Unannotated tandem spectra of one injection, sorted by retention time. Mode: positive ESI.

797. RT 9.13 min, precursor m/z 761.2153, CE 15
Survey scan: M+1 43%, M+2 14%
| m/z | Abundance |
| :-: | :-: |
| 281.0494 | 1000 |
| 283.0473 | 973 |
| 282.0513 | 835 |
| 343.0132 | 612 |
| 221.0828 | 556 |
| 147.0668 | 432 |
| 505.1002 | 370 |
| 431.0811 | 349 |
| 281.0435 | 322 |
| 223.0805 | 314 |
| 342.0185 | 284 |
| 429.0887 | 269 |
| 284.0458 | 267 |
| 418.0285 | 263 |
| 341.0168 | 257 |
| 761.2152 | 251 |
| 326.9654 | 240 |
| 149.0455 | 224 |

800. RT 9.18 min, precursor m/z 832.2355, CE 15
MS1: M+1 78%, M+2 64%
| m/z | Abundance |
| :-: | :-: |
| 355.0687 | 1000 |
| 281.0498 | 603 |
| 221.0837 | 443 |
| 356.0686 | 307 |
| 341.0178 | 289 |
| 266.9983 | 288 |
| 832.2395 | 278 |
| 357.0663 | 275 |
| 282.0509 | 196 |
| 207.0321 | 173 |
| 415.0366 | 163 |
| 400.9817 | 142 |
| 147.0659 | 123 |
| 342.0163 | 106 |
| 429.0904 | 104 |
| 283.0470 | 81 |
| 222.0838 | 81 |
| 326.9664 | 80 |

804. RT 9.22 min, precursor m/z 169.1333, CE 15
| m/z | Abundance |
| :-: | :-: |
| 150.0379 | 1000 |
| 115.0532 | 889 |
| 109.1022 | 809 |
| 108.0811 | 651 |
| 120.0440 | 555 |
| 123.0994 | 537 |
| 140.0579 | 524 |
| 166.0766 | 492 |
| 110.0605 | 476 |
| 153.1003 | 444 |
| 116.0701 | 381 |
| 135.0551 | 365 |
| 140.9673 | 365 |
| 110.0973 | 349 |

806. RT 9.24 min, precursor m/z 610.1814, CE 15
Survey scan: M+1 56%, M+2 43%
| m/z | Abundance |
| :-: | :-: |
| 355.0683 | 1000 |
| 266.9986 | 671 |
| 281.0520 | 618 |
| 221.0824 | 509 |
| 400.9810 | 237 |
| 222.0855 | 232 |
| 415.0359 | 218 |
| 357.0651 | 177 |
| 268.9901 | 171 |
| 268.9997 | 158 |
| 527.8331 | 154 |
| 356.0727 | 152 |
| 356.0655 | 140 |
| 184.0722 | 139 |
| 401.9818 | 138 |
| 566.4254 | 127 |
| 267.0065 | 124 |
| 265.0204 | 120 |

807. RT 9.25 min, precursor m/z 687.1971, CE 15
| m/z | Abundance |
| :-: | :-: |
| 431.0874 | 1000 |
| 343.0205 | 772 |
| 342.0177 | 730 |
| 355.0689 | 663 |
| 344.0217 | 545 |
| 341.0207 | 533 |
| 357.0689 | 527 |
| 343.0106 | 509 |
| 281.0478 | 492 |
| 268.9961 | 476 |
| 222.0878 | 409 |
| 432.0877 | 401 |
| 356.0678 | 354 |
| 283.0513 | 341 |
| 221.0810 | 338 |
| 326.9863 | 333 |
| 344.0119 | 323 |
| 430.0881 | 316 |

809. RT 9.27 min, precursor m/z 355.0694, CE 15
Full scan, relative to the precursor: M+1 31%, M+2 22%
| m/z | Abundance |
| :-: | :-: |
| 324.9861 | 1000 |
| 266.9957 | 586 |
| 267.0023 | 486 |
| 147.0825 | 482 |
| 342.0223 | 449 |
| 269.9948 | 402 |
| 326.9627 | 384 |
| 272.1457 | 360 |
| 169.1000 | 346 |
| 341.0166 | 326 |
| 251.9659 | 323 |
| 262.9003 | 285 |
| 340.1891 | 271 |
| 118.9223 | 262 |
| 280.3252 | 262 |
| 317.0246 | 253 |
| 336.1590 | 248 |
| 150.0699 | 220 |

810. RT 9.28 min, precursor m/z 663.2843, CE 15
| m/z | Abundance |
| :-: | :-: |
| 663.2901 | 1000 |
| 663.2752 | 741 |
| 495.2608 | 482 |
| 439.1992 | 345 |
| 496.2695 | 278 |
| 383.1413 | 274 |
| 569.7076 | 188 |
| 227.1104 | 159 |
| 409.1845 | 148 |
| 440.2032 | 147 |
| 421.3705 | 146 |
| 648.3057 | 144 |
| 629.2426 | 141 |
| 238.1816 | 132 |
| 597.8939 | 132 |
| 243.1377 | 130 |
| 562.2077 | 130 |
| 339.2665 | 123 |

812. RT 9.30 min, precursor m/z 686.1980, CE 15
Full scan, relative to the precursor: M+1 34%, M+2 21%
| m/z | Abundance |
| :-: | :-: |
| 342.0190 | 1000 |
| 343.0151 | 812 |
| 430.0888 | 731 |
| 341.0166 | 698 |
| 431.0839 | 674 |
| 221.0834 | 618 |
| 356.0686 | 545 |
| 207.0338 | 506 |
| 281.0529 | 472 |
| 686.1931 | 452 |
| 147.0650 | 349 |
| 222.0859 | 321 |
| 266.9985 | 262 |
| 355.0714 | 259 |
| 429.0833 | 251 |
| 357.0691 | 249 |
| 208.0320 | 237 |
| 268.9960 | 234 |

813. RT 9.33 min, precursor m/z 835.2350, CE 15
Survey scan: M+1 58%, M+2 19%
| m/z | Abundance |
| :-: | :-: |
| 281.0496 | 1000 |
| 355.0707 | 869 |
| 357.0664 | 834 |
| 356.0691 | 667 |
| 283.0464 | 557 |
| 282.0515 | 462 |
| 223.0801 | 379 |
| 266.9962 | 355 |
| 355.0637 | 320 |
| 147.0671 | 310 |
| 221.0816 | 294 |
| 358.0665 | 283 |
| 835.2342 | 282 |
| 268.9961 | 262 |
| 222.0807 | 209 |
| 207.0305 | 186 |
| 342.0192 | 183 |
| 415.0306 | 178 |

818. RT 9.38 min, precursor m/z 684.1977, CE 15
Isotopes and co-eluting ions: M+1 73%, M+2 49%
| m/z | Abundance |
| :-: | :-: |
| 341.0168 | 1000 |
| 429.0868 | 543 |
| 221.0848 | 454 |
| 355.0688 | 405 |
| 207.0321 | 363 |
| 266.9982 | 304 |
| 342.0169 | 301 |
| 430.0868 | 292 |
| 684.1987 | 213 |
| 324.9857 | 201 |
| 343.0141 | 180 |
| 281.0493 | 177 |
| 147.0665 | 172 |
| 431.0847 | 131 |
| 357.0681 | 124 |
| 400.9850 | 96 |
| 356.0729 | 87 |
| 401.9857 | 80 |

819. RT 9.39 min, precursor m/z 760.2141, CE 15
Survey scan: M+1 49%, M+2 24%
| m/z | Abundance |
| :-: | :-: |
| 281.0497 | 1000 |
| 282.0504 | 641 |
| 283.0479 | 383 |
| 341.0142 | 311 |
| 221.0846 | 306 |
| 342.0166 | 259 |
| 760.2207 | 252 |
| 356.0698 | 242 |
| 147.0651 | 209 |
| 207.0316 | 165 |
| 505.1030 | 159 |
| 326.9626 | 147 |
| 415.0359 | 142 |
| 416.0341 | 140 |
| 431.0833 | 135 |
| 149.0458 | 133 |
| 357.0647 | 123 |
| 355.0686 | 121 |

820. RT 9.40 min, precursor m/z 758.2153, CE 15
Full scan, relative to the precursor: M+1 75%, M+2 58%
| m/z | Abundance |
| :-: | :-: |
| 281.0502 | 1000 |
| 341.0160 | 542 |
| 221.0842 | 326 |
| 282.0507 | 270 |
| 207.0324 | 258 |
| 415.0349 | 237 |
| 355.0686 | 228 |
| 429.0873 | 225 |
| 147.0654 | 190 |
| 326.9636 | 183 |
| 342.0176 | 167 |
| 758.2146 | 155 |
| 503.1053 | 141 |
| 283.0478 | 127 |
| 266.9976 | 121 |
| 149.0461 | 120 |
| 343.0157 | 106 |
| 430.0870 | 81 |

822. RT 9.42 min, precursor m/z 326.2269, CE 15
| m/z | Abundance |
| :-: | :-: |
| 160.0962 | 1000 |
| 186.9160 | 794 |
| 310.0715 | 716 |
| 179.1233 | 688 |
| 116.0646 | 569 |
| 281.1652 | 480 |
| 262.1749 | 471 |
| 238.0323 | 461 |
| 326.2285 | 451 |
| 247.1426 | 441 |
| 309.0699 | 441 |
| 142.1060 | 431 |
| 147.8992 | 431 |
| 186.2204 | 431 |
| 220.9357 | 421 |
| 244.7934 | 421 |
| 186.9942 | 412 |
| 198.9166 | 412 |

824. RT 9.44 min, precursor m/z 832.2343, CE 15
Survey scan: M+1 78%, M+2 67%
| m/z | Abundance |
| :-: | :-: |
| 355.0686 | 1000 |
| 281.0497 | 561 |
| 221.0838 | 461 |
| 356.0678 | 323 |
| 266.9986 | 313 |
| 341.0156 | 235 |
| 282.0508 | 204 |
| 357.0664 | 162 |
| 832.2401 | 140 |
| 356.0747 | 138 |
| 207.0311 | 120 |
| 283.0492 | 112 |
| 147.0662 | 96 |
| 267.9993 | 83 |
| 400.9829 | 80 |
| 326.9621 | 76 |
| 429.0843 | 71 |
| 416.0348 | 66 |

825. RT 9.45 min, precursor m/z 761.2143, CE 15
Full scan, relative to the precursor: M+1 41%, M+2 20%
| m/z | Abundance |
| :-: | :-: |
| 281.0509 | 1000 |
| 282.0502 | 597 |
| 283.0472 | 527 |
| 343.0139 | 411 |
| 431.0848 | 285 |
| 505.1050 | 250 |
| 355.0701 | 247 |
| 341.0180 | 210 |
| 417.0351 | 206 |
| 147.0658 | 202 |
| 223.0807 | 181 |
| 221.0828 | 175 |
| 327.9633 | 166 |
| 283.0533 | 152 |
| 284.0459 | 151 |
| 207.0331 | 142 |
| 266.9966 | 134 |
| 328.9636 | 131 |

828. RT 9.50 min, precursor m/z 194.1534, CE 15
| m/z | Abundance |
| :-: | :-: |
| 156.9629 | 1000 |
| 138.9501 | 567 |
| 123.0830 | 516 |
| 166.0872 | 500 |
| 135.0452 | 448 |
| 105.0704 | 317 |
| 137.0846 | 289 |
| 182.0734 | 268 |
| 107.0491 | 257 |
| 131.0754 | 237 |
| 150.9848 | 237 |
| 153.0047 | 237 |
| 109.0899 | 227 |
| 123.0895 | 222 |
| 165.1092 | 160 |
| 166.1577 | 159 |
| 181.0977 | 158 |
| 165.0386 | 150 |

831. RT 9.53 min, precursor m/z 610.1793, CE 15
| m/z | Abundance |
| :-: | :-: |
| 355.0672 | 1000 |
| 266.9977 | 742 |
| 356.0688 | 622 |
| 221.0860 | 605 |
| 400.9833 | 583 |
| 281.0520 | 518 |
| 357.0641 | 335 |
| 281.0473 | 311 |
| 147.0651 | 266 |
| 233.0387 | 264 |
| 268.0027 | 190 |
| 282.0534 | 157 |
| 286.0110 | 146 |
| 485.2265 | 141 |
| 293.8415 | 139 |
| 549.9130 | 135 |
| 610.1756 | 125 |
| 289.1162 | 124 |

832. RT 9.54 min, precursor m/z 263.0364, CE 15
| m/z | Abundance |
| :-: | :-: |
| 160.0887 | 1000 |
| 148.0835 | 859 |
| 246.1847 | 815 |
| 226.9338 | 739 |
| 167.0831 | 728 |
| 191.1601 | 728 |
| 206.0839 | 707 |
| 246.0315 | 674 |
| 135.0581 | 630 |
| 247.1494 | 620 |
| 204.1403 | 587 |
| 144.0775 | 586 |
| 205.0677 | 543 |
| 250.0841 | 543 |
| 144.0535 | 533 |
| 233.0993 | 522 |
| 129.0534 | 511 |
| 202.1592 | 511 |

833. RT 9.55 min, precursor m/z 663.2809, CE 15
| m/z | Abundance |
| :-: | :-: |
| 663.2858 | 1000 |
| 495.2644 | 452 |
| 439.1957 | 201 |
| 327.0781 | 117 |
| 363.1181 | 105 |
| 152.1099 | 102 |
| 462.7036 | 102 |
| 572.2119 | 102 |
| 382.2148 | 86 |
| 355.3628 | 82 |
| 537.3642 | 82 |
| 645.2919 | 82 |
| 422.0826 | 76 |
| 632.6247 | 76 |
| 471.2741 | 74 |
| 596.6499 | 73 |
| 496.2654 | 71 |
| 167.0704 | 67 |

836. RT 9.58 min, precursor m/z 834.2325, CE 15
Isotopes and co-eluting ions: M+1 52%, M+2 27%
| m/z | Abundance |
| :-: | :-: |
| 355.0689 | 1000 |
| 281.0494 | 617 |
| 356.0672 | 593 |
| 221.0838 | 504 |
| 357.0656 | 451 |
| 282.0512 | 272 |
| 266.9976 | 249 |
| 207.0323 | 248 |
| 834.2369 | 220 |
| 147.0661 | 189 |
| 342.0168 | 184 |
| 341.0135 | 147 |
| 283.0475 | 140 |
| 222.0835 | 139 |
| 415.0359 | 135 |
| 417.0357 | 133 |
| 401.9813 | 113 |
| 268.9956 | 89 |

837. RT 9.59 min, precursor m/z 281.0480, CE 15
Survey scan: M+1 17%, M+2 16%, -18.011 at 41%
| m/z | Abundance |
| :-: | :-: |
| 198.9167 | 1000 |
| 265.0142 | 897 |
| 247.1444 | 842 |
| 180.9644 | 667 |
| 250.9694 | 588 |
| 220.1709 | 567 |
| 182.9259 | 557 |
| 180.9420 | 521 |
| 248.9871 | 473 |
| 151.1129 | 438 |
| 207.1691 | 403 |
| 222.9361 | 403 |
| 248.1478 | 389 |
| 166.1070 | 355 |
| 266.1141 | 355 |
| 267.0022 | 334 |
| 205.1706 | 334 |
| 233.0880 | 320 |

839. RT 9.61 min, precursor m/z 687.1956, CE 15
| m/z | Abundance |
| :-: | :-: |
| 341.0174 | 1000 |
| 343.0153 | 820 |
| 207.0325 | 617 |
| 431.0871 | 616 |
| 429.0876 | 449 |
| 342.0199 | 413 |
| 147.0644 | 346 |
| 221.0850 | 301 |
| 355.0719 | 291 |
| 432.0854 | 285 |
| 430.0865 | 261 |
| 342.0104 | 255 |
| 223.0816 | 250 |
| 343.0055 | 240 |
| 331.2083 | 225 |
| 282.0499 | 212 |
| 208.0363 | 205 |
| 283.0497 | 198 |

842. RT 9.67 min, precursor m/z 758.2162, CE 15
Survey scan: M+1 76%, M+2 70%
| m/z | Abundance |
| :-: | :-: |
| 281.0498 | 1000 |
| 341.0158 | 450 |
| 221.0833 | 306 |
| 282.0495 | 196 |
| 415.0343 | 190 |
| 147.0658 | 189 |
| 207.0322 | 186 |
| 758.2194 | 182 |
| 355.0681 | 156 |
| 429.0862 | 143 |
| 503.1045 | 141 |
| 326.9648 | 139 |
| 342.0168 | 128 |
| 283.0483 | 123 |
| 343.0133 | 82 |
| 504.1019 | 81 |
| 417.0298 | 67 |
| 324.9856 | 62 |

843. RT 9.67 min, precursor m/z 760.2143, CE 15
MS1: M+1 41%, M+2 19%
| m/z | Abundance |
| :-: | :-: |
| 281.0508 | 1000 |
| 282.0503 | 534 |
| 341.0160 | 372 |
| 283.0475 | 365 |
| 221.0835 | 318 |
| 342.0186 | 201 |
| 147.0658 | 187 |
| 343.0148 | 185 |
| 356.0681 | 147 |
| 416.0315 | 145 |
| 760.2145 | 140 |
| 355.0692 | 127 |
| 415.0378 | 114 |
| 207.0349 | 113 |
| 266.9984 | 107 |
| 222.0837 | 105 |
| 326.9672 | 105 |
| 223.0825 | 104 |

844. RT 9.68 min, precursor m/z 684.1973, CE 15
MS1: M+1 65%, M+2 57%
| m/z | Abundance |
| :-: | :-: |
| 341.0168 | 1000 |
| 429.0837 | 471 |
| 355.0670 | 398 |
| 207.0329 | 351 |
| 221.0829 | 323 |
| 281.0500 | 295 |
| 342.0170 | 257 |
| 266.9973 | 244 |
| 147.0660 | 216 |
| 343.0144 | 195 |
| 430.0900 | 195 |
| 356.0687 | 132 |
| 357.0665 | 129 |
| 431.0832 | 122 |
| 222.0867 | 102 |
| 400.9831 | 102 |
| 282.0507 | 86 |
| 149.0451 | 78 |

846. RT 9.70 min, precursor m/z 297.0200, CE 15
| m/z | Abundance |
| :-: | :-: |
| 265.0228 | 1000 |
| 281.0451 | 954 |
| 248.9884 | 628 |
| 230.8222 | 605 |
| 198.9206 | 496 |
| 148.1113 | 488 |
| 268.0405 | 481 |
| 212.9384 | 473 |
| 168.1401 | 442 |
| 207.0279 | 442 |
| 223.1187 | 442 |
| 153.0224 | 426 |
| 143.0860 | 395 |
| 189.0913 | 349 |
| 196.1335 | 349 |
| 150.0796 | 333 |
| 213.1145 | 333 |
| 279.1439 | 333 |

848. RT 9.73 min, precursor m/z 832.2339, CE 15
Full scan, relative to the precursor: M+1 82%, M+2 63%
| m/z | Abundance |
| :-: | :-: |
| 355.0680 | 1000 |
| 281.0501 | 590 |
| 221.0847 | 355 |
| 356.0684 | 310 |
| 341.0168 | 227 |
| 282.0499 | 211 |
| 147.0666 | 174 |
| 832.2406 | 152 |
| 357.0656 | 130 |
| 415.0356 | 126 |
| 266.9957 | 125 |
| 429.0846 | 104 |
| 267.0017 | 99 |
| 207.0332 | 97 |
| 283.0468 | 96 |
| 400.9827 | 80 |
| 342.0128 | 74 |
| 326.9648 | 72 |

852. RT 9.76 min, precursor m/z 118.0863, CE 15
| m/z | Abundance |
| :-: | :-: |
| 118.0885 | 1000 |
| 105.3472 | 208 |

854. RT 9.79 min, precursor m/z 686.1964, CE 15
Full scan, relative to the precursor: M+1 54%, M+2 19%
| m/z | Abundance |
| :-: | :-: |
| 341.0173 | 1000 |
| 343.0120 | 919 |
| 342.0177 | 785 |
| 221.0841 | 620 |
| 281.0477 | 513 |
| 431.0847 | 509 |
| 207.0307 | 438 |
| 266.9978 | 431 |
| 357.0673 | 417 |
| 686.1924 | 383 |
| 430.0867 | 372 |
| 147.0659 | 332 |
| 356.0709 | 246 |
| 432.0840 | 244 |
| 282.0493 | 242 |
| 429.0853 | 233 |
| 223.0800 | 211 |
| 324.9824 | 199 |

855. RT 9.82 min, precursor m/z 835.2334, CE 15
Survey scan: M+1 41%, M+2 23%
| m/z | Abundance |
| :-: | :-: |
| 357.0675 | 1000 |
| 356.0687 | 692 |
| 355.0663 | 645 |
| 281.0495 | 637 |
| 283.0507 | 559 |
| 222.0842 | 371 |
| 147.0648 | 336 |
| 282.0504 | 323 |
| 358.0699 | 306 |
| 221.0816 | 281 |
| 341.0153 | 255 |
| 835.2283 | 234 |
| 357.0592 | 215 |
| 266.9962 | 199 |
| 269.0011 | 193 |
| 343.0136 | 182 |
| 415.0350 | 113 |
| 223.0787 | 112 |

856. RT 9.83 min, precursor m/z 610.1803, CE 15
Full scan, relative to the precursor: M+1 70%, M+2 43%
| m/z | Abundance |
| :-: | :-: |
| 355.0675 | 1000 |
| 221.0840 | 515 |
| 266.9990 | 386 |
| 281.0488 | 361 |
| 356.0685 | 344 |
| 357.0662 | 305 |
| 400.9856 | 180 |
| 147.0666 | 179 |
| 250.9660 | 140 |
| 268.0001 | 129 |
| 148.0683 | 118 |
| 610.1825 | 118 |
| 326.9675 | 118 |
| 352.2473 | 107 |
| 285.0023 | 104 |
| 285.0105 | 94 |
| 483.7008 | 92 |
| 326.9589 | 90 |

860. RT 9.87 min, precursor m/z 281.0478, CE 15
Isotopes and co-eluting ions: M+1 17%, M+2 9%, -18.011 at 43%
| m/z | Abundance |
| :-: | :-: |
| 170.9423 | 1000 |
| 265.0241 | 957 |
| 240.9470 | 887 |
| 248.9881 | 765 |
| 244.2404 | 756 |
| 109.8943 | 722 |
| 264.1597 | 713 |
| 198.9196 | 697 |
| 271.9918 | 669 |
| 151.0210 | 635 |
| 205.1171 | 626 |
| 266.9999 | 609 |
| 179.0155 | 583 |
| 241.2505 | 574 |
| 275.9319 | 574 |
| 178.9032 | 565 |
| 271.9019 | 565 |
| 112.9517 | 548 |

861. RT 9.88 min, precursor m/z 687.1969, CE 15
| m/z | Abundance |
| :-: | :-: |
| 343.0132 | 1000 |
| 342.0164 | 726 |
| 432.0867 | 641 |
| 222.0834 | 561 |
| 356.0695 | 542 |
| 341.0168 | 540 |
| 431.0883 | 522 |
| 221.0848 | 460 |
| 282.0531 | 381 |
| 148.0687 | 355 |
| 314.1422 | 309 |
| 209.0309 | 292 |
| 357.0631 | 284 |
| 357.0705 | 269 |
| 430.0835 | 268 |
| 431.0798 | 258 |
| 326.9844 | 255 |
| 268.9957 | 247 |

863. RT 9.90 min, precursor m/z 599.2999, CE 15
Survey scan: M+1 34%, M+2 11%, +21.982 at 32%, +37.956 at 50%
| m/z | Abundance |
| :-: | :-: |
| 530.2104 | 1000 |
| 502.2139 | 444 |
| 513.1838 | 342 |
| 456.2148 | 259 |
| 439.1856 | 254 |
| 366.1635 | 247 |
| 577.2547 | 233 |
| 531.1917 | 229 |
| 488.6988 | 210 |
| 457.2001 | 209 |
| 548.2314 | 205 |
| 180.1055 | 198 |
| 328.1573 | 198 |
| 503.2214 | 193 |
| 279.1439 | 189 |
| 369.0341 | 185 |
| 565.2424 | 177 |
| 485.1843 | 172 |

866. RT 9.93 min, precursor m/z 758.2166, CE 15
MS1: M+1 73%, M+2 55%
| m/z | Abundance |
| :-: | :-: |
| 281.0501 | 1000 |
| 341.0159 | 549 |
| 221.0833 | 311 |
| 147.0652 | 261 |
| 758.2159 | 254 |
| 282.0513 | 248 |
| 429.0864 | 201 |
| 326.9649 | 195 |
| 415.0332 | 177 |
| 342.0148 | 169 |
| 503.1042 | 160 |
| 207.0325 | 154 |
| 355.0656 | 137 |
| 266.9976 | 115 |
| 343.0121 | 110 |
| 283.0496 | 110 |
| 355.0729 | 107 |
| 149.0443 | 91 |

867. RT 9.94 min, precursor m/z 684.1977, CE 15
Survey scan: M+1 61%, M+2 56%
| m/z | Abundance |
| :-: | :-: |
| 341.0173 | 1000 |
| 429.0862 | 373 |
| 221.0831 | 349 |
| 342.0164 | 332 |
| 430.0877 | 281 |
| 266.9984 | 268 |
| 207.0316 | 257 |
| 281.0496 | 238 |
| 684.1948 | 225 |
| 355.0706 | 214 |
| 356.0692 | 164 |
| 343.0099 | 162 |
| 147.0647 | 155 |
| 357.0662 | 129 |
| 355.0631 | 125 |
| 222.0851 | 95 |
| 431.0901 | 85 |
| 431.0787 | 80 |

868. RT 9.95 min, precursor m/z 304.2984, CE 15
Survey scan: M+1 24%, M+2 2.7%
| m/z | Abundance |
| :-: | :-: |
| 304.2979 | 1000 |
| 212.2389 | 323 |
| 262.1814 | 165 |
| 182.9195 | 158 |
| 252.1064 | 135 |
| 266.9971 | 128 |
| 250.1060 | 115 |
| 250.9634 | 114 |
| 186.0876 | 110 |
| 156.0979 | 104 |
| 196.9387 | 90 |
| 272.1678 | 88 |
| 104.0476 | 83 |
| 290.1779 | 83 |
| 178.1399 | 82 |
| 134.0955 | 80 |
| 159.0927 | 80 |
| 228.1394 | 78 |

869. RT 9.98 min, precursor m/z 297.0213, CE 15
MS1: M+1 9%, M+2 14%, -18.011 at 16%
| m/z | Abundance |
| :-: | :-: |
| 248.9869 | 1000 |
| 198.9184 | 571 |
| 265.0173 | 527 |
| 281.0503 | 325 |
| 265.8209 | 288 |
| 284.0260 | 279 |
| 249.9849 | 272 |
| 137.0092 | 266 |
| 256.1705 | 248 |
| 211.0373 | 240 |
| 225.0790 | 240 |
| 121.0784 | 227 |
| 197.9374 | 227 |
| 129.0690 | 209 |
| 207.0281 | 205 |
| 266.0211 | 205 |
| 196.1345 | 200 |
| 150.1247 | 192 |

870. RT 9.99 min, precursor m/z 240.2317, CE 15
| m/z | Abundance |
| :-: | :-: |
| 177.0646 | 1000 |
| 123.0547 | 986 |
| 155.0863 | 986 |
| 138.9516 | 971 |
| 168.1009 | 971 |
| 224.1044 | 956 |
| 162.9847 | 910 |
| 151.0832 | 841 |
| 240.2309 | 834 |
| 109.0771 | 819 |
| 118.0499 | 819 |
| 146.0645 | 819 |
| 149.1092 | 713 |
| 142.0761 | 698 |
| 167.0802 | 637 |
| 190.9964 | 637 |
| 205.0358 | 637 |
| 167.1140 | 622 |

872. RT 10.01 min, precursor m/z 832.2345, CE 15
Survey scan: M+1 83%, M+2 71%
| m/z | Abundance |
| :-: | :-: |
| 355.0681 | 1000 |
| 281.0496 | 576 |
| 221.0839 | 295 |
| 341.0148 | 280 |
| 356.0699 | 235 |
| 147.0665 | 221 |
| 266.9991 | 212 |
| 357.0620 | 138 |
| 207.0314 | 136 |
| 415.0348 | 131 |
| 832.2351 | 130 |
| 326.9644 | 101 |
| 342.0148 | 99 |
| 357.0691 | 97 |
| 429.0856 | 94 |
| 400.9816 | 89 |
| 282.0471 | 87 |
| 282.0544 | 83 |

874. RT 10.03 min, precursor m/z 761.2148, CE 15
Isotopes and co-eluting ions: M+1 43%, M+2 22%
| m/z | Abundance |
| :-: | :-: |
| 281.0493 | 1000 |
| 282.0499 | 543 |
| 283.0454 | 495 |
| 343.0153 | 426 |
| 342.0134 | 321 |
| 147.0645 | 224 |
| 283.0536 | 195 |
| 223.0795 | 190 |
| 505.1013 | 185 |
| 221.0816 | 179 |
| 761.2217 | 168 |
| 326.9646 | 163 |
| 284.0500 | 161 |
| 356.0661 | 160 |
| 222.0839 | 157 |
| 341.0150 | 155 |
| 344.0108 | 136 |
| 417.0259 | 122 |

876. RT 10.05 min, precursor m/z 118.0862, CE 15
| m/z | Abundance |
| :-: | :-: |
| 118.0688 | 1000 |

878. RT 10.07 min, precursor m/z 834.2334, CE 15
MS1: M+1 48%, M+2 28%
| m/z | Abundance |
| :-: | :-: |
| 355.0689 | 1000 |
| 356.0692 | 538 |
| 281.0494 | 418 |
| 221.0842 | 383 |
| 266.9982 | 379 |
| 283.0484 | 309 |
| 357.0668 | 300 |
| 341.0154 | 290 |
| 282.0506 | 261 |
| 834.2318 | 212 |
| 222.0855 | 199 |
| 416.0332 | 171 |
| 268.9983 | 159 |
| 147.0640 | 157 |
| 207.0320 | 144 |
| 342.0151 | 138 |
| 343.0139 | 117 |
| 400.9812 | 114 |

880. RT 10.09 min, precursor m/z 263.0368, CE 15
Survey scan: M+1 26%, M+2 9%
| m/z | Abundance |
| :-: | :-: |
| 178.9674 | 1000 |
| 119.0878 | 710 |
| 148.9636 | 671 |
| 193.0898 | 631 |
| 247.1856 | 631 |
| 219.1727 | 579 |
| 161.9670 | 553 |
| 177.0035 | 540 |
| 217.1531 | 540 |
| 184.1172 | 526 |
| 202.1564 | 526 |
| 238.1434 | 526 |
| 188.1029 | 520 |
| 207.1207 | 500 |
| 180.0551 | 487 |
| 247.1936 | 452 |
| 165.1617 | 447 |
| 246.0839 | 434 |

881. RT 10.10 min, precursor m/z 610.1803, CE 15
| m/z | Abundance |
| :-: | :-: |
| 355.0666 | 1000 |
| 266.9986 | 937 |
| 221.0817 | 465 |
| 147.0651 | 450 |
| 281.0493 | 385 |
| 355.0740 | 256 |
| 401.9819 | 235 |
| 356.0620 | 201 |
| 267.9988 | 192 |
| 542.2055 | 185 |
| 268.9927 | 171 |
| 357.0751 | 171 |
| 400.9787 | 164 |
| 400.9879 | 151 |
| 495.4765 | 144 |
| 300.0587 | 126 |
| 471.8711 | 126 |
| 357.0585 | 124 |

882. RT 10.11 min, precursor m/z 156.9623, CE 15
| m/z | Abundance |
| :-: | :-: |
| 138.9527 | 1000 |
| 141.0954 | 762 |
| 101.0727 | 500 |
| 115.0560 | 457 |
| 121.0032 | 457 |
| 128.0634 | 427 |

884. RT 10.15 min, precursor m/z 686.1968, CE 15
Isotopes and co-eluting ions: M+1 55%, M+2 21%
| m/z | Abundance |
| :-: | :-: |
| 341.0165 | 1000 |
| 343.0135 | 713 |
| 342.0168 | 673 |
| 430.0886 | 634 |
| 221.0860 | 466 |
| 355.0673 | 358 |
| 356.0697 | 352 |
| 431.0862 | 340 |
| 207.0335 | 269 |
| 357.0678 | 267 |
| 686.1973 | 265 |
| 432.0846 | 241 |
| 268.9940 | 231 |
| 266.9997 | 219 |
| 147.0645 | 209 |
| 222.0865 | 181 |
| 221.0816 | 163 |
| 282.0495 | 158 |

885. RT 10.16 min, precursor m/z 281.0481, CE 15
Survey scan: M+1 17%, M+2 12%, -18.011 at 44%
| m/z | Abundance |
| :-: | :-: |
| 198.9185 | 1000 |
| 265.0155 | 258 |
| 250.9662 | 247 |
| 151.0403 | 191 |
| 180.9610 | 178 |
| 250.9722 | 172 |
| 160.0728 | 172 |
| 178.9695 | 167 |
| 107.0628 | 146 |
| 240.9409 | 146 |
| 222.9343 | 130 |
| 210.0832 | 129 |
| 214.1211 | 125 |
| 223.1445 | 125 |
| 149.0959 | 121 |
| 270.0125 | 119 |
| 215.9459 | 116 |
| 200.9155 | 114 |

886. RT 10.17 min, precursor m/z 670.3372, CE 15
| m/z | Abundance |
| :-: | :-: |
| 602.2349 | 1000 |
| 539.2106 | 972 |
| 584.2385 | 792 |
| 511.2110 | 629 |
| 618.2691 | 559 |
| 636.2850 | 540 |
| 584.2140 | 530 |
| 602.2440 | 521 |
| 601.2465 | 503 |
| 586.2288 | 462 |
| 582.2090 | 373 |
| 585.2313 | 369 |
| 664.7606 | 366 |
| 623.2617 | 349 |
| 179.0666 | 342 |
| 603.2379 | 335 |
| 493.1924 | 308 |
| 216.1369 | 295 |

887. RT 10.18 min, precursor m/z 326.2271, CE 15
| m/z | Abundance |
| :-: | :-: |
| 160.0968 | 1000 |
| 198.9179 | 449 |
| 232.1179 | 362 |
| 205.1515 | 342 |
| 265.0225 | 342 |
| 168.0559 | 296 |
| 312.0877 | 272 |
| 263.1013 | 251 |
| 292.1326 | 251 |
| 219.1068 | 239 |
| 251.0486 | 233 |
| 296.2942 | 226 |
| 163.1218 | 222 |
| 241.9299 | 222 |
| 266.0852 | 222 |
| 191.1570 | 214 |
| 250.9652 | 214 |
| 251.0423 | 195 |

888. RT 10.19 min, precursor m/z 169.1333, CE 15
| m/z | Abundance |
| :-: | :-: |
| 129.0675 | 1000 |
| 124.0412 | 705 |
| 131.0855 | 672 |
| 150.0347 | 671 |
| 138.9515 | 606 |
| 136.0660 | 508 |
| 167.0733 | 475 |
| 127.1253 | 426 |
| 156.9525 | 426 |
| 141.0993 | 410 |
| 124.0855 | 361 |
| 146.0989 | 361 |
| 105.0456 | 312 |
| 127.0522 | 295 |

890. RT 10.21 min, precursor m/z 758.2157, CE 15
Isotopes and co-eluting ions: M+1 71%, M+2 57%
| m/z | Abundance |
| :-: | :-: |
| 281.0497 | 1000 |
| 341.0159 | 396 |
| 282.0495 | 307 |
| 147.0664 | 276 |
| 221.0844 | 241 |
| 429.0863 | 151 |
| 342.0169 | 149 |
| 326.9646 | 149 |
| 415.0353 | 148 |
| 503.1046 | 131 |
| 283.0464 | 124 |
| 355.0678 | 115 |
| 758.2081 | 112 |
| 266.9987 | 109 |
| 207.0324 | 108 |
| 416.0349 | 102 |
| 149.0445 | 77 |
| 430.0894 | 74 |

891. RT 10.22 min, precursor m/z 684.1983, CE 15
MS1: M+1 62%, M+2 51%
| m/z | Abundance |
| :-: | :-: |
| 341.0166 | 1000 |
| 429.0869 | 620 |
| 355.0683 | 461 |
| 221.0843 | 457 |
| 342.0179 | 390 |
| 430.0891 | 287 |
| 147.0651 | 249 |
| 281.0506 | 237 |
| 343.0133 | 215 |
| 207.0299 | 190 |
| 266.9949 | 173 |
| 207.0348 | 173 |
| 324.9856 | 172 |
| 684.1974 | 166 |
| 431.0886 | 140 |
| 356.0688 | 135 |
| 208.0290 | 124 |
| 267.0028 | 111 |

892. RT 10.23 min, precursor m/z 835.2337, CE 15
| m/z | Abundance |
| :-: | :-: |
| 355.0687 | 1000 |
| 357.0654 | 982 |
| 356.0677 | 687 |
| 281.0513 | 648 |
| 221.0846 | 633 |
| 283.0479 | 511 |
| 835.2305 | 424 |
| 282.0531 | 363 |
| 343.0128 | 349 |
| 341.0157 | 280 |
| 268.9914 | 192 |
| 223.0836 | 183 |
| 267.0045 | 176 |
| 417.0318 | 175 |
| 431.0828 | 172 |
| 222.0880 | 164 |
| 223.0781 | 151 |
| 344.0175 | 137 |

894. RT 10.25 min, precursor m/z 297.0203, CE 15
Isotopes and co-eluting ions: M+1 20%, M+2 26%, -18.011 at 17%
| m/z | Abundance |
| :-: | :-: |
| 198.9169 | 1000 |
| 265.0179 | 982 |
| 281.0485 | 407 |
| 179.0069 | 330 |
| 266.0204 | 316 |
| 107.0621 | 305 |
| 252.1907 | 277 |
| 189.0921 | 277 |
| 191.0001 | 256 |
| 108.0673 | 252 |
| 215.1252 | 238 |
| 237.1612 | 231 |
| 252.1997 | 213 |
| 180.0756 | 196 |
| 140.0745 | 189 |
| 210.1280 | 189 |
| 192.9806 | 184 |
| 283.1323 | 179 |

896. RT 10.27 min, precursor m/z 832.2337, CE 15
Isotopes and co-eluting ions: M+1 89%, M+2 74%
| m/z | Abundance |
| :-: | :-: |
| 355.0684 | 1000 |
| 281.0503 | 651 |
| 221.0834 | 628 |
| 341.0168 | 307 |
| 832.2291 | 265 |
| 266.9977 | 265 |
| 356.0706 | 247 |
| 282.0500 | 201 |
| 147.0665 | 176 |
| 415.0338 | 166 |
| 357.0699 | 145 |
| 429.0847 | 130 |
| 207.0320 | 116 |
| 283.0484 | 112 |
| 326.9635 | 104 |
| 222.0836 | 82 |
| 400.9812 | 68 |
| 149.0458 | 58 |

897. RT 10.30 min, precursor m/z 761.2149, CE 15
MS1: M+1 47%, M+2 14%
| m/z | Abundance |
| :-: | :-: |
| 281.0504 | 1000 |
| 282.0507 | 792 |
| 283.0487 | 763 |
| 284.0495 | 439 |
| 343.0121 | 434 |
| 281.0555 | 427 |
| 328.9623 | 337 |
| 342.0157 | 318 |
| 221.0814 | 304 |
| 147.0669 | 303 |
| 356.0691 | 300 |
| 429.0933 | 294 |
| 357.0616 | 278 |
| 505.0974 | 274 |
| 761.2058 | 245 |
| 207.0339 | 240 |
| 221.0868 | 229 |
| 299.0604 | 226 |

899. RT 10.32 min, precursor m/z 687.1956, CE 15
| m/z | Abundance |
| :-: | :-: |
| 343.0142 | 1000 |
| 221.0849 | 704 |
| 341.0147 | 596 |
| 431.0884 | 495 |
| 344.0190 | 464 |
| 266.9969 | 406 |
| 355.0674 | 400 |
| 431.0782 | 399 |
| 430.0773 | 366 |
| 342.0122 | 359 |
| 341.0234 | 327 |
| 208.0323 | 315 |
| 342.0205 | 297 |
| 357.0670 | 273 |
| 593.2274 | 252 |
| 283.0478 | 236 |
| 282.0512 | 223 |
| 147.0662 | 219 |

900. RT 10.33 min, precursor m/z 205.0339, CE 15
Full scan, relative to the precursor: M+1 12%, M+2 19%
| m/z | Abundance |
| :-: | :-: |
| 192.1389 | 1000 |
| 193.1462 | 544 |
| 178.1230 | 506 |
| 138.9500 | 154 |
| 177.1124 | 145 |
| 176.1047 | 111 |
| 133.0525 | 73 |
| 191.0922 | 70 |
| 194.1482 | 70 |
| 152.1009 | 61 |
| 133.0736 | 60 |
| 151.0995 | 60 |
| 154.0853 | 60 |
| 138.0654 | 58 |
| 146.0974 | 55 |
| 184.8699 | 55 |
| 149.0218 | 49 |
| 192.2374 | 48 |

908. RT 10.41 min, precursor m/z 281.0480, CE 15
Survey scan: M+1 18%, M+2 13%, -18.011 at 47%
| m/z | Abundance |
| :-: | :-: |
| 161.9614 | 1000 |
| 199.9185 | 561 |
| 121.0730 | 496 |
| 237.9697 | 409 |
| 263.9365 | 332 |
| 214.0125 | 310 |
| 160.0952 | 292 |
| 276.9613 | 292 |
| 182.0813 | 288 |
| 198.9176 | 285 |
| 123.0454 | 263 |
| 248.9872 | 234 |
| 135.0807 | 223 |
| 195.1192 | 219 |
| 153.8086 | 208 |
| 161.0269 | 197 |
| 167.0744 | 193 |
| 168.0717 | 193 |

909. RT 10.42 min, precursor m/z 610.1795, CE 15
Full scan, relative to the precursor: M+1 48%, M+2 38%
| m/z | Abundance |
| :-: | :-: |
| 355.0666 | 1000 |
| 266.9990 | 944 |
| 281.0514 | 800 |
| 221.0830 | 758 |
| 356.0706 | 573 |
| 357.0622 | 406 |
| 355.0744 | 327 |
| 610.1822 | 265 |
| 400.9857 | 251 |
| 222.0849 | 183 |
| 267.9975 | 177 |
| 268.0084 | 172 |
| 268.9986 | 160 |
| 514.1962 | 157 |
| 207.0859 | 153 |
| 149.0433 | 142 |
| 326.9642 | 142 |
| 269.0088 | 134 |

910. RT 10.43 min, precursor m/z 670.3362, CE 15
| m/z | Abundance |
| :-: | :-: |
| 601.2438 | 1000 |
| 602.2294 | 534 |
| 636.2910 | 424 |
| 556.2250 | 419 |
| 584.2346 | 417 |
| 584.2086 | 343 |
| 528.2368 | 316 |
| 602.2406 | 294 |
| 652.3364 | 291 |
| 618.2703 | 275 |
| 529.2312 | 263 |
| 466.1984 | 238 |
| 557.2518 | 236 |
| 555.2448 | 235 |
| 619.2598 | 229 |
| 653.3082 | 229 |
| 603.2355 | 224 |
| 545.7534 | 213 |

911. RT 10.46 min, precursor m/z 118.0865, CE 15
| m/z | Abundance |
| :-: | :-: |
| 118.0869 | 1000 |

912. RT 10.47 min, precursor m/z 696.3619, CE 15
| m/z | Abundance |
| :-: | :-: |
| 628.2526 | 1000 |
| 611.2281 | 708 |
| 679.3311 | 576 |
| 646.2673 | 433 |
| 558.2095 | 405 |
| 520.2004 | 388 |
| 565.2350 | 378 |
| 120.0814 | 352 |
| 593.2132 | 349 |
| 662.3062 | 344 |
| 663.3034 | 338 |
| 607.2419 | 333 |
| 613.2402 | 329 |
| 645.2914 | 305 |
| 696.3555 | 300 |
| 451.1245 | 276 |
| 547.2194 | 274 |
| 595.2173 | 272 |

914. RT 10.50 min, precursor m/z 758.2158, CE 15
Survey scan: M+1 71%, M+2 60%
| m/z | Abundance |
| :-: | :-: |
| 281.0500 | 1000 |
| 341.0167 | 450 |
| 221.0837 | 308 |
| 342.0180 | 241 |
| 147.0654 | 222 |
| 282.0515 | 220 |
| 503.1034 | 208 |
| 429.0844 | 201 |
| 207.0322 | 190 |
| 266.9984 | 185 |
| 415.0344 | 184 |
| 758.2223 | 163 |
| 355.0675 | 143 |
| 416.0343 | 128 |
| 149.0448 | 123 |
| 326.9646 | 117 |
| 283.0466 | 96 |
| 222.0845 | 95 |

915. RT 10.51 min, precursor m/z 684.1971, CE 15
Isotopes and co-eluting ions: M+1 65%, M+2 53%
| m/z | Abundance |
| :-: | :-: |
| 341.0162 | 1000 |
| 429.0860 | 489 |
| 355.0690 | 473 |
| 221.0839 | 433 |
| 207.0317 | 396 |
| 266.9969 | 392 |
| 281.0499 | 341 |
| 343.0164 | 258 |
| 342.0157 | 240 |
| 324.9860 | 204 |
| 430.0886 | 190 |
| 684.1951 | 187 |
| 400.9838 | 173 |
| 431.0863 | 144 |
| 147.0651 | 113 |
| 149.0444 | 98 |
| 401.9846 | 97 |
| 267.9950 | 91 |

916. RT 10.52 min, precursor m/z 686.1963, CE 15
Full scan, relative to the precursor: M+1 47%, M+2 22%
| m/z | Abundance |
| :-: | :-: |
| 430.0878 | 1000 |
| 342.0143 | 933 |
| 207.0329 | 758 |
| 221.0852 | 758 |
| 355.0688 | 752 |
| 429.0869 | 685 |
| 324.9854 | 563 |
| 147.0661 | 535 |
| 341.0222 | 496 |
| 281.0491 | 490 |
| 344.0135 | 487 |
| 343.0104 | 429 |
| 341.0128 | 427 |
| 325.9859 | 381 |
| 356.0680 | 363 |
| 431.0868 | 351 |
| 267.9958 | 344 |
| 223.0831 | 340 |

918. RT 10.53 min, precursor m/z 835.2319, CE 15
| m/z | Abundance |
| :-: | :-: |
| 355.0680 | 1000 |
| 281.0508 | 881 |
| 357.0646 | 821 |
| 221.0838 | 627 |
| 283.0497 | 505 |
| 356.0645 | 467 |
| 282.0488 | 441 |
| 266.9976 | 416 |
| 835.2343 | 348 |
| 356.0745 | 326 |
| 222.0819 | 317 |
| 343.0133 | 303 |
| 358.0658 | 297 |
| 326.9664 | 276 |
| 207.0318 | 247 |
| 341.0146 | 232 |
| 147.0665 | 218 |
| 402.9814 | 176 |

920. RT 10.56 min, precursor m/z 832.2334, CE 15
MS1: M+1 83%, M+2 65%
| m/z | Abundance |
| :-: | :-: |
| 355.0685 | 1000 |
| 281.0501 | 634 |
| 221.0836 | 446 |
| 356.0681 | 314 |
| 266.9980 | 301 |
| 341.0175 | 241 |
| 357.0668 | 158 |
| 207.0317 | 150 |
| 415.0372 | 133 |
| 147.0665 | 110 |
| 832.2288 | 101 |
| 283.0458 | 89 |
| 282.0547 | 86 |
| 326.9618 | 81 |
| 400.9839 | 75 |
| 342.0174 | 70 |
| 265.0181 | 67 |
| 832.2456 | 66 |

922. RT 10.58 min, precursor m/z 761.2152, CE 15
| m/z | Abundance |
| :-: | :-: |
| 281.0508 | 1000 |
| 283.0481 | 583 |
| 282.0504 | 566 |
| 221.0856 | 500 |
| 431.0855 | 378 |
| 505.1115 | 286 |
| 147.0659 | 256 |
| 284.0505 | 252 |
| 761.2137 | 247 |
| 343.0171 | 241 |
| 343.0089 | 205 |
| 341.0136 | 200 |
| 342.0142 | 185 |
| 207.0326 | 157 |
| 505.0970 | 157 |
| 209.0297 | 156 |
| 692.2635 | 155 |
| 417.0341 | 145 |

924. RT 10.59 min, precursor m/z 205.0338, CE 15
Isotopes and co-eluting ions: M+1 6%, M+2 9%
| m/z | Abundance |
| :-: | :-: |
| 192.1380 | 1000 |
| 193.1442 | 402 |
| 178.1212 | 177 |
| 148.0777 | 140 |
| 176.1094 | 119 |
| 194.1400 | 81 |
| 165.1114 | 68 |
| 126.9594 | 66 |
| 150.0620 | 55 |
| 190.0881 | 50 |
| 162.0584 | 45 |
| 149.0811 | 44 |
| 178.1272 | 42 |
| 147.0545 | 42 |
| 119.0851 | 41 |
| 134.0118 | 40 |
| 145.0370 | 40 |
| 110.0533 | 38 |

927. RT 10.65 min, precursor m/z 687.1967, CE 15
| m/z | Abundance |
| :-: | :-: |
| 343.0143 | 1000 |
| 431.0849 | 845 |
| 355.0677 | 755 |
| 221.0853 | 461 |
| 430.0877 | 438 |
| 222.0833 | 422 |
| 342.0134 | 420 |
| 341.0141 | 370 |
| 207.0339 | 351 |
| 536.2187 | 333 |
| 266.9986 | 325 |
| 402.9813 | 312 |
| 342.0210 | 309 |
| 147.0645 | 267 |
| 432.0865 | 265 |
| 268.9959 | 261 |
| 357.0622 | 259 |
| 568.2564 | 234 |

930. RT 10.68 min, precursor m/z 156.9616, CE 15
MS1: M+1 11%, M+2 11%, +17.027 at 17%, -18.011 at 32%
| m/z | Abundance |
| :-: | :-: |
| 115.0561 | 1000 |
| 118.0400 | 953 |
| 106.9414 | 841 |
| 112.0787 | 701 |
| 142.0724 | 617 |
| 115.0511 | 416 |
| 143.0726 | 393 |

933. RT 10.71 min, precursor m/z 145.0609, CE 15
| m/z | Abundance |
| :-: | :-: |
| 100.0947 | 1000 |
| 105.0697 | 1000 |
| 104.8480 | 469 |

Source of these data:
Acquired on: Waters SYNAPT G2-S
